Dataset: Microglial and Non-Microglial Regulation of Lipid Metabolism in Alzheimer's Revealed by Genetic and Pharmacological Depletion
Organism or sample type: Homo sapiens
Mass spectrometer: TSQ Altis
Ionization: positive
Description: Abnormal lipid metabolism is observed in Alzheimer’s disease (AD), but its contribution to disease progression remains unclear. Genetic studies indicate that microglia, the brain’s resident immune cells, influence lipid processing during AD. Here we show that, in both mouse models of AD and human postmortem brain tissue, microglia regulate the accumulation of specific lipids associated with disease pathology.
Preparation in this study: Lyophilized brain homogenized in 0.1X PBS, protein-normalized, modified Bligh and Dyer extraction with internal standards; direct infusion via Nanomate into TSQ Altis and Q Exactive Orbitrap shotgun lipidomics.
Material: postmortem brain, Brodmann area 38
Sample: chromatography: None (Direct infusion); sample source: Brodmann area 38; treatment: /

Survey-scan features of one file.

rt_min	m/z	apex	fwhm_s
0.03	994.6	1.1e4	4
0.78	957.2	2.0e5	6
0.80	956.1	1.8e5	10
0.82	988.2	2.3e5	9
0.83	898.2	2.7e5	254
0.83	906.9	2.4e5	6
0.83	981.3	2.1e5	8
0.85	966.9	2.3e5	11
0.85	978.9	1.9e5	8
0.89	967.9	2.6e5	11
0.89	918.3	2.4e5	12
0.89	987.7	2.3e5	251
0.89	918.9	2.1e5	6
0.92	960.2	2.2e5	9
0.95	941.8	2.2e5	15
0.97	893.8	2.1e5	255
0.99	870.7	2.7e5	248
0.99	658.1	2.1e5	256
5.02	960.9	2.4e5	248
5.04	663.9	2.8e5	249
5.04	629.9	2.5e5	247
5.04	633.8	2.3e5	246
5.04	893.4	2.2e5	270
5.04	979.2	2.2e5	248
5.04	899.2	2.1e5	247
5.04	974.0	2.1e5	255
5.04	970.8	1.9e5	246
5.04	997.1	1.8e5	263
5.04	721.7	1.5e5	244
5.05	852.0	2.7e5	246
5.05	903.8	2.5e5	302
5.05	874.9	2.2e5	256
5.05	973.1	2.0e5	269
5.05	908.2	1.9e5	8
5.06	668.0	2.4e5	12
5.06	863.2	2.4e5	252
5.06	979.9	2.2e5	253
5.06	888.0	2.1e5	6
5.06	869.9	1.9e5	249
5.08	613.1	2.6e5	6
5.08	863.9	2.2e5	7
5.08	919.3	1.9e5	6
5.09	666.0	2.7e5	4
5.09	871.1	2.2e5	12
5.09	977.3	1.2e5	6
5.10	991.0	2.8e5	269
5.10	974.9	2.8e5	259
5.10	957.3	2.6e5	254
5.10	955.8	2.4e5	256
5.10	716.0	2.4e5	10
5.12	618.0	2.7e5	250
5.12	721.1	2.6e5	255
5.12	993.4	2.4e5	16
5.12	717.0	2.2e5	14
5.12	986.0	2.2e5	257
5.12	937.9	1.4e5	7
5.13	953.0	2.7e5	248
5.13	934.1	2.6e5	18
5.13	943.0	2.3e5	252
5.13	950.3	2.2e5	9
5.13	878.0	2.2e5	8
5.13	623.7	2.2e5	249
5.13	995.7	2.1e5	267
5.13	837.3	2.1e5	8
5.13	983.1	2.0e5	271
5.14	640.8	2.5e5	16
5.14	965.1	2.2e5	9
5.14	867.1	2.2e5	4
5.14	621.6	2.1e5	6
5.16	924.3	2.4e5	263
5.17	986.7	2.2e5	257
5.17	992.8	2.2e5	9
5.18	855.0	2.8e5	10
5.18	646.9	2.5e5	12
5.18	721.8	2.5e5	5
5.20	719.2	2.6e5	253
5.20	744.2	2.5e5	5
5.20	972.1	2.2e5	255
5.20	968.0	1.9e5	6
5.20	976.9	1.8e5	8
5.21	686.9	2.6e5	14
5.21	894.1	2.5e5	10
5.21	868.9	2.4e5	13
5.21	978.7	2.3e5	10
5.22	655.6	2.4e5	10
5.24	847.1	2.8e5	10
5.24	918.9	2.7e5	10
5.24	864.9	2.2e5	6
5.24	927.1	2.2e5	21
5.24	987.1	2.1e5	6
5.24	952.1	2.0e5	10
5.24	992.3	2.0e5	6
5.24	998.4	1.9e5	5
5.25	965.3	2.8e5	21
5.25	877.7	2.7e5	16
5.25	684.9	2.5e5	5
5.25	989.4	2.3e5	11
5.26	644.3	2.5e5	10
5.26	875.2	2.1e5	7
5.26	828.0	2.1e5	5
5.26	985.2	1.9e5	265
5.28	912.2	2.5e5	263
5.28	924.8	2.5e5	22
5.28	887.9	2.4e5	24
5.28	887.0	2.3e5	8
5.28	974.5	2.3e5	17
5.29	969.4	2.8e5	19
5.29	862.1	2.8e5	7
5.29	971.2	2.7e5	14
5.29	601.9	2.5e5	12
5.29	883.3	2.3e5	11
5.30	626.7	2.2e5	9
5.30	885.0	2.2e5	4
5.30	839.0	2.1e5	6
5.32	709.8	2.7e5	9
5.32	626.0	2.5e5	6
5.33	610.0	2.8e5	22
5.33	916.6	2.7e5	26
5.33	885.5	2.6e5	41
5.33	643.8	2.3e5	15
5.33	985.9	2.2e5	10
5.34	825.3	2.5e5	7
5.34	997.3	1.9e5	7
5.36	895.0	2.7e5	16
5.36	907.2	2.5e5	38
5.36	707.9	2.5e5	13
5.36	874.2	2.5e5	19
5.37	644.6	2.7e5	7
5.37	973.2	2.7e5	10
5.37	637.8	2.6e5	9
5.37	668.4	2.6e5	15
5.37	960.3	2.6e5	18
5.37	987.5	2.4e5	30
5.37	990.2	2.4e5	19
5.37	911.1	2.4e5	5
5.38	726.0	2.8e5	20
5.38	875.6	2.7e5	10
5.38	862.9	2.7e5	6
5.38	979.1	2.6e5	11
5.38	856.3	2.4e5	5
5.38	991.9	2.3e5	30
5.38	940.1	2.3e5	277
5.38	665.8	2.1e5	17
5.38	641.8	1.8e5	6
5.40	616.3	2.7e5	22
5.40	719.3	2.5e5	14
5.40	942.1	2.5e5	6
5.40	926.4	2.4e5	9
5.40	905.0	2.3e5	24
5.40	958.9	2.2e5	16
5.41	892.9	2.4e5	8
5.41	844.1	2.1e5	13
5.42	870.6	2.8e5	32
5.42	602.3	2.4e5	19
5.44	847.0	2.5e5	5
5.44	875.9	2.4e5	5
5.45	691.1	2.8e5	24
5.45	957.4	2.8e5	17
5.45	869.1	2.7e5	6
5.45	974.1	2.5e5	11
5.45	941.3	2.2e5	22
5.45	749.8	2.2e5	6
5.46	919.0	2.4e5	23
5.48	993.6	2.5e5	15
5.49	889.7	2.8e5	20
5.49	978.7	2.7e5	18
5.49	872.9	2.7e5	10
5.49	880.1	2.7e5	12
5.49	897.7	2.6e5	6
5.49	906.7	2.5e5	26
5.49	990.7	2.5e5	34
5.49	970.4	2.4e5	44
5.49	664.3	2.3e5	11
5.50	986.3	2.7e5	10
5.50	938.6	2.3e5	14
5.50	944.0	2.2e5	14
5.50	959.1	2.1e5	13
5.52	699.2	2.8e5	11
5.52	868.0	2.6e5	13
5.52	845.1	2.5e5	7
5.52	911.0	2.4e5	4
5.52	885.9	2.4e5	12
5.52	982.2	2.0e5	34
5.53	897.2	2.8e5	10
5.53	881.6	2.7e5	30
5.53	864.3	2.5e5	6
5.53	884.0	2.1e5	10
5.54	718.0	2.5e5	8
5.54	974.8	2.2e5	14
5.54	942.5	2.1e5	9
5.56	872.5	2.7e5	50
5.56	602.5	2.5e5	29
5.56	906.3	2.5e5	4
5.56	610.2	2.4e5	9
5.56	970.9	2.4e5	23
5.56	979.5	1.8e5	7
5.57	992.6	2.2e5	33
5.58	876.6	2.6e5	11
5.58	895.1	1.3e5	7
5.60	877.9	2.8e5	6
